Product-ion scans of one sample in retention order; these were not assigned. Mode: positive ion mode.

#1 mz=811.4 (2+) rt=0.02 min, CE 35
tall [> 30 %]: 680.1,736.7 | medium [10–30 %]: 666.1,680.9,722.6,737.4,788.0,1164.5,1165.5 | short [≤ 10 %]: 666.9,723.6,727.9,728.9,788.6,789.3,793.2,801.7,994.4,1065.5,1066.7,1166.5,1221.6,1222.7

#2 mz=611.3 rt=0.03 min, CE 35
tall [> 30 %]: 397.2,398.2,448.2,449.2 | medium [10–30 %]: 195.1,366.2,369.2,399.2,437.2,450.3,578.3 | short [≤ 10 %]: 196.2,236.2,237.2,337.4,365.2,367.3,368.2,436.2,579.4,592.2,593.4

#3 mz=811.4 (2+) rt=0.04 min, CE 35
tall [> 30 %]: 680.5,736.5 | medium [10–30 %]: 679.8,722.6,737.4,788.1,1164.6,1165.6 | short [≤ 10 %]: 665.8,666.6,723.6,728.0,738.0,789.0,793.1,794.1,801.8,994.5,1065.5,1166.6,1221.6,1222.5

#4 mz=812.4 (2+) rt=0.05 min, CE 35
tall [> 30 %]: 680.8,737.2 | medium [10–30 %]: 681.5,723.2,738.0,789.0,802.7,1166.6 | short [≤ 10 %]: 666.3,667.1,680.0,724.0,728.3,793.8,794.6,1065.5,1066.5,1067.5,1164.5,1165.6,1167.6,1222.5,1223.6

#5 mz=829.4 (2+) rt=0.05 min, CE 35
tall [> 30 %]: 583.4,1058.4 | medium [10–30 %]: 584.3,701.2,709.9,710.5,812.2,1057.4,1059.4,1075.4 | short [≤ 10 %]: 344.4,526.3,631.9,645.0,680.3,692.2,707.6,808.8,811.2,813.0,820.8,850.4,960.4,961.5,978.4,1040.3,1041.4,1076.5

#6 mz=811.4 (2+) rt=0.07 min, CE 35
tall [> 30 %]: 679.8,680.6,736.6 | medium [10–30 %]: 666.1,737.5,787.9,788.6,1164.6 | short [≤ 10 %]: 722.4,723.1,727.8,793.2,794.2,801.8,994.4,1065.5,1066.5,1165.6,1166.5,1221.6,1222.6

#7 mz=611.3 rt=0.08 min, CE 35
tall [> 30 %]: 397.2,398.2,448.2,449.2 | medium [10–30 %]: 195.1,366.3,399.2,437.2,450.3,578.3,579.3 | short [≤ 10 %]: 196.2,236.2,365.3,367.5,368.4,369.3,370.2,436.3,593.3

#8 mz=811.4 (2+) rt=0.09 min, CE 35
tall [> 30 %]: 680.1,736.4,737.0 | medium [10–30 %]: 666.0,681.0,722.6,788.1,793.5,1065.5,1164.6,1165.5,1221.5 | short [≤ 10 %]: 308.2,456.2,538.5,671.4,723.7,727.6,728.4,737.9,789.1,801.4,802.2,994.4,995.5,1066.5,1166.5,1222.6

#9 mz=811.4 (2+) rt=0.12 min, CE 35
tall [> 30 %]: 736.6 | medium [10–30 %]: 666.1,679.8,680.5,722.7,737.5,788.1,1164.6 | short [≤ 10 %]: 789.0,793.6,801.7,994.5,1065.5,1066.6,1165.5,1166.6,1221.6,1222.6

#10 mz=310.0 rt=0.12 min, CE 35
tall [> 30 %]: 246.0,267.9,282.0 | medium [10–30 %]: 204.0,244.1 | short [≤ 10 %]: 175.1,177.1,202.1,208.1,209.1,245.2,247.1

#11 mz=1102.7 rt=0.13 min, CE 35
tall [> 30 %]: 665.2,666.3,1084.7 | medium [10–30 %]: 485.3,486.3,607.2,647.3,648.3,1044.4,1083.9 | short [≤ 10 %]: 339.3,391.3,487.3,504.4,514.3,536.3,608.3,632.2,746.4,834.4,860.5,876.5,891.5,892.5,893.5,971.5,989.5,1043.3

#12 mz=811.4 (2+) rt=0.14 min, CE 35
tall [> 30 %]: 679.8,680.4,736.3,737.0 | medium [10–30 %]: 666.1,681.1,728.2,788.2,1065.5,1164.5,1165.5 | short [≤ 10 %]: 308.1,456.2,667.0,722.5,723.1,727.3,737.9,789.0,792.8,793.4,794.1,801.7,994.4,1066.6,1166.6,1221.7,1222.7

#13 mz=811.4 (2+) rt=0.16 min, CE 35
tall [> 30 %]: 680.1,736.6 | medium [10–30 %]: 737.6,788.1,1164.6,1165.5 | short [≤ 10 %]: 665.8,666.6,681.0,722.5,723.3,727.6,789.0,793.2,794.0,801.7,994.4,1065.5,1066.5,1221.6,1222.6

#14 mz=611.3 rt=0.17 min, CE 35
tall [> 30 %]: 397.3,398.3,448.2,449.2,450.3 | medium [10–30 %]: 195.2,399.3,437.2,578.2,579.2 | short [≤ 10 %]: 196.2,236.2,237.2,365.4,366.4,367.5,368.4,369.2,436.3,592.5,593.3

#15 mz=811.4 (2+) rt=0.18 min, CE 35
tall [> 30 %]: 680.1,736.3,737.1,1164.5 | medium [10–30 %]: 666.1,681.1,722.7,788.1,789.0,793.6,801.8,1065.5,1165.5,1221.6 | short [≤ 10 %]: 308.3,439.3,456.2,626.5,723.5,727.3,728.2,737.9,792.8,994.5,995.5,1066.6,1166.6,1222.7

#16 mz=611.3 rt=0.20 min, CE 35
tall [> 30 %]: 397.2,398.3,448.2,449.2,578.2 | medium [10–30 %]: 195.1,366.2,399.4,437.2,450.3 | short [≤ 10 %]: 196.2,236.2,237.2,365.3,367.1,368.2,369.3,435.2,436.2,579.3,592.4,593.4

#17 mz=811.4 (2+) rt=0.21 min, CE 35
tall [> 30 %]: 736.6 | medium [10–30 %]: 666.1,679.8,680.6,722.6,737.6,788.1,1164.6 | short [≤ 10 %]: 308.3,789.0,793.2,794.0,801.7,1065.5,1066.5,1165.6,1166.6,1221.6,1222.7

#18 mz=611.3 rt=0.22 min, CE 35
tall [> 30 %]: 397.3,398.2,448.2,449.2,578.3 | medium [10–30 %]: 195.2,366.3,399.2,437.2,450.2 | short [≤ 10 %]: 196.1,236.2,237.3,365.3,367.2,368.2,369.2,435.3,436.3,579.4,592.2,593.2

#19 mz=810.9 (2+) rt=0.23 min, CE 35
tall [> 30 %]: 679.9,680.5,736.4,737.0 | medium [10–30 %]: 666.1,722.6,788.1,1065.6,1164.5,1165.6,1221.6 | short [≤ 10 %]: 308.2,666.9,723.6,727.8,788.9,793.1,793.9,801.3,994.5,995.5,1066.6,1166.6,1222.6

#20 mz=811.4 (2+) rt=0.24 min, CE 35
tall [> 30 %]: 736.6 | medium [10–30 %]: 679.8,680.5,722.6,737.5,788.1,1164.5 | short [≤ 10 %]: 665.8,666.5,681.5,727.7,788.9,793.2,794.0,801.8,994.4,1065.5,1066.5,1165.6,1221.6,1222.6

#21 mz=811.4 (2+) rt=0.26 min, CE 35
tall [> 30 %]: 680.1,736.6 | medium [10–30 %]: 737.5,788.4,1164.5,1165.6 | short [≤ 10 %]: 308.2,665.8,666.5,681.0,722.4,723.1,727.6,728.5,787.8,789.1,793.2,794.1,801.7,994.5,1065.6,1066.5,1166.6,1221.6,1222.6

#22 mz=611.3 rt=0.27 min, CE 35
tall [> 30 %]: 397.2,398.3,448.2,449.2,578.2 | medium [10–30 %]: 195.2,366.2,399.2,437.2,450.3,579.3 | short [≤ 10 %]: 196.2,236.2,237.2,365.2,368.2,369.3,435.4,436.2,438.3,593.3

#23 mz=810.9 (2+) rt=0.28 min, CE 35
tall [> 30 %]: 679.9,736.6 | medium [10–30 %]: 666.1,680.5,722.7,737.4,787.8,788.6,1164.6 | short [≤ 10 %]: 727.7,793.5,994.4,1065.5,1066.5,1165.6,1221.6,1222.6

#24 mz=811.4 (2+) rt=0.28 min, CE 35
tall [> 30 %]: 680.1,736.4,737.0 | medium [10–30 %]: 666.2,681.0,722.6,788.1,793.2,801.8,1065.5,1164.5,1165.6,1221.6 | short [≤ 10 %]: 308.2,456.4,667.0,671.6,723.6,727.7,738.0,780.3,789.0,794.1,994.4,1066.5,1166.6,1222.5

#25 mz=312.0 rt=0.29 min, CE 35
tall [> 30 %]: 246.0,269.9,284.0 | medium [10–30 %]: 203.9,247.0,248.1,283.1 | short [≤ 10 %]: 176.9,206.0,209.1,210.2,211.1,242.1,249.1

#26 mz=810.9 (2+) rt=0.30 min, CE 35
tall [> 30 %]: 680.1,736.6 | medium [10–30 %]: 666.0,722.6,788.1,1164.6 | short [≤ 10 %]: 681.0,727.7,737.4,793.6,994.5,1065.4,1165.6,1166.5,1221.6,1222.7

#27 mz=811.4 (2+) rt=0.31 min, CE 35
tall [> 30 %]: 680.1,736.6 | medium [10–30 %]: 666.1,722.7,737.5,788.1,1164.6 | short [≤ 10 %]: 681.1,727.6,789.1,793.2,794.0,801.8,994.5,1065.4,1066.5,1165.6,1221.6,1222.6

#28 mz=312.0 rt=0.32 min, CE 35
tall [> 30 %]: 246.0,269.9,283.9 | medium [10–30 %]: 204.0,247.1,248.1 | short [≤ 10 %]: 177.1,206.1,210.1,211.1,242.0,249.2

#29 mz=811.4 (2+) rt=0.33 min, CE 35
tall [> 30 %]: 680.1,736.3,737.0 | medium [10–30 %]: 666.1,680.8,722.6,788.2,801.7,1164.5,1165.6 | short [≤ 10 %]: 308.2,456.3,538.3,671.6,681.5,723.7,727.7,737.9,789.0,792.9,793.5,794.1,994.4,1065.5,1066.5,1166.6,1221.5,1222.6

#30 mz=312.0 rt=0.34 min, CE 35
tall [> 30 %]: 246.0,248.1,270.0,284.0 | medium [10–30 %]: 204.0,247.1,283.1 | short [≤ 10 %]: 177.1,206.1,209.1,210.0,211.2,241.8,249.1,269.1

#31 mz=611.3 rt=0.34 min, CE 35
tall [> 30 %]: 397.2,398.2,448.2,449.2 | medium [10–30 %]: 195.1,366.2,369.2,399.2,437.2,450.3,578.3 | short [≤ 10 %]: 196.1,236.1,237.2,365.2,367.3,368.2,436.2,438.3,577.7,579.3,592.4,593.3

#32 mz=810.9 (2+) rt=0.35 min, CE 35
tall [> 30 %]: 679.8,680.5,736.3,737.0,788.1 | medium [10–30 %]: 666.0,722.4,723.1,793.2,1065.6,1164.6,1165.6 | short [≤ 10 %]: 308.2,439.2,666.9,671.4,727.7,794.2,801.9,994.5,995.5,1066.7,1166.6,1221.5,1222.6

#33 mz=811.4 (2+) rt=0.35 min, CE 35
tall [> 30 %]: 680.1,736.6 | medium [10–30 %]: 737.5,787.9,788.6,1164.5 | short [≤ 10 %]: 665.9,666.7,681.1,722.4,723.0,727.8,793.3,794.0,801.7,994.4,1065.6,1066.6,1165.5,1221.5,1222.6

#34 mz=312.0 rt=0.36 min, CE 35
tall [> 30 %]: 246.1,248.0,269.9,284.0 | medium [10–30 %]: 204.0,247.1,283.2 | short [≤ 10 %]: 177.0,179.1,206.0,209.1,210.1,211.1,245.1,249.1,269.1

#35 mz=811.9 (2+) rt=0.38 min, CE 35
tall [> 30 %]: 680.3,736.8,737.5 | medium [10–30 %]: 666.6,681.0,723.1,788.6,1165.6 | short [≤ 10 %]: 727.8,728.6,793.4,794.0,802.1,995.4,1065.5,1066.5,1164.6,1166.6,1222.6,1223.6

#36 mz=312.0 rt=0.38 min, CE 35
tall [> 30 %]: 246.0,248.0,269.9,284.0 | medium [10–30 %]: 204.0,247.0,283.0 | short [≤ 10 %]: 176.9,179.1,206.0,208.1,209.1,210.1,211.1,242.0,249.2

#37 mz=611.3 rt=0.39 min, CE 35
tall [> 30 %]: 397.2,398.2,448.2,449.2 | medium [10–30 %]: 195.1,366.3,369.2,399.3,437.2,450.2,578.3,579.4 | short [≤ 10 %]: 196.2,224.2,236.1,237.2,365.3,367.2,368.2,436.2,438.3,577.5,592.5

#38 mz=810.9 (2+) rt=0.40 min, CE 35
tall [> 30 %]: 680.1,736.6 | medium [10–30 %]: 737.4,788.6,1164.5,1165.6 | short [≤ 10 %]: 665.8,666.6,680.9,722.4,723.1,727.7,787.9,793.1,794.1,994.4,1065.4,1066.5,1221.6,1222.6

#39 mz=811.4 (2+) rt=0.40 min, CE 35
tall [> 30 %]: 680.1,736.6 | medium [10–30 %]: 722.6,737.6,788.2,1164.5 | short [≤ 10 %]: 665.8,666.5,681.1,727.7,789.2,793.5,801.7,994.3,1065.5,1066.5,1165.5,1221.5,1222.6

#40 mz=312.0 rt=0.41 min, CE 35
tall [> 30 %]: 246.0,248.0,269.9,284.0 | medium [10–30 %]: 204.1,247.0 | short [≤ 10 %]: 177.0,179.1,206.0,210.1,211.1,242.0,245.0,249.1,283.2

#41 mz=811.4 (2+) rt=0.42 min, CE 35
tall [> 30 %]: 680.5,736.6 | medium [10–30 %]: 666.1,679.8,722.6,737.5,788.1,1164.5 | short [≤ 10 %]: 723.5,788.9,793.2,794.1,802.0,994.4,1065.5,1066.5,1165.5,1221.6,1222.6

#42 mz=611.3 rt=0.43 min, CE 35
tall [> 30 %]: 397.3,398.3,448.2,449.3 | medium [10–30 %]: 195.1,366.2,399.3,437.2,450.3,578.3 | short [≤ 10 %]: 196.2,236.1,237.2,365.2,367.3,368.2,369.2,435.2,436.2,561.2,577.7,579.3,593.3

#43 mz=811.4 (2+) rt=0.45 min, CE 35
tall [> 30 %]: 680.1,736.6 | medium [10–30 %]: 722.6,737.5,788.2,1164.6,1165.5 | short [≤ 10 %]: 665.7,666.6,681.1,723.6,727.6,793.2,801.7,994.4,1065.5,1066.6,1166.6,1221.6,1222.6

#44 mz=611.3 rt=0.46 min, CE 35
tall [> 30 %]: 397.2,398.2,448.3,449.2 | medium [10–30 %]: 195.1,366.2,369.2,399.2,437.2,450.2,578.3,579.4 | short [≤ 10 %]: 196.1,236.1,237.3,365.3,367.5,368.1,370.3,435.2,436.3,438.3,577.7,592.4,593.3

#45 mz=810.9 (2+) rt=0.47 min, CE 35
tall [> 30 %]: 736.5 | medium [10–30 %]: 666.1,679.8,680.5,722.6,737.4,788.1,1164.5 | short [≤ 10 %]: 723.4,727.8,789.0,792.8,793.6,1065.5,1066.5,1165.6,1221.5,1222.5

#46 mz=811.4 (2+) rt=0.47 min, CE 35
tall [> 30 %]: 680.1,736.6 | medium [10–30 %]: 666.1,681.0,722.6,737.5,787.8,788.6,1164.5 | short [≤ 10 %]: 308.2,723.6,727.8,793.3,794.1,801.8,994.5,1065.5,1165.5,1166.6,1221.6,1222.6

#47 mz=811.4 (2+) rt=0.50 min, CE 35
tall [> 30 %]: 680.4,736.6 | medium [10–30 %]: 679.8,722.7,737.6,788.1,1164.5,1165.6 | short [≤ 10 %]: 666.0,666.9,681.0,727.7,788.9,793.2,794.1,801.7,994.4,1065.5,1066.6,1166.5,1221.5,1222.6

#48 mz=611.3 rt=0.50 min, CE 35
tall [> 30 %]: 397.3,398.2,448.2,449.2 | medium [10–30 %]: 195.1,399.2,437.2,450.3,578.3 | short [≤ 10 %]: 196.1,236.2,237.2,365.4,366.3,367.2,368.2,369.2,436.2,577.7,579.3,592.3,593.3

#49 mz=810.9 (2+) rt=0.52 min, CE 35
tall [> 30 %]: 680.1,736.6 | medium [10–30 %]: 666.2,722.4,737.4,788.2,793.6,1164.6 | short [≤ 10 %]: 681.0,723.1,727.8,801.7,994.3,1065.5,1066.6,1165.6,1221.6,1222.6

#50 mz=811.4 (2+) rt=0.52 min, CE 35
tall [> 30 %]: 736.6 | medium [10–30 %]: 679.8,680.5,722.6,737.5,788.2,1164.6,1165.6 | short [≤ 10 %]: 666.1,666.9,723.5,728.0,789.0,793.2,794.0,801.8,994.4,1065.4,1066.4,1221.5,1222.5

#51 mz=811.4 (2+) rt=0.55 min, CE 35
tall [> 30 %]: 680.1,736.6 | medium [10–30 %]: 666.1,722.7,737.6,787.9,788.6,1164.6,1165.6 | short [≤ 10 %]: 681.0,723.6,727.8,793.1,793.9,801.5,802.2,994.5,1065.5,1066.5,1221.5,1222.6

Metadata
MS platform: LTQ-FT (Thermo Fisher Scientific)
Sample: a blank or control run
Data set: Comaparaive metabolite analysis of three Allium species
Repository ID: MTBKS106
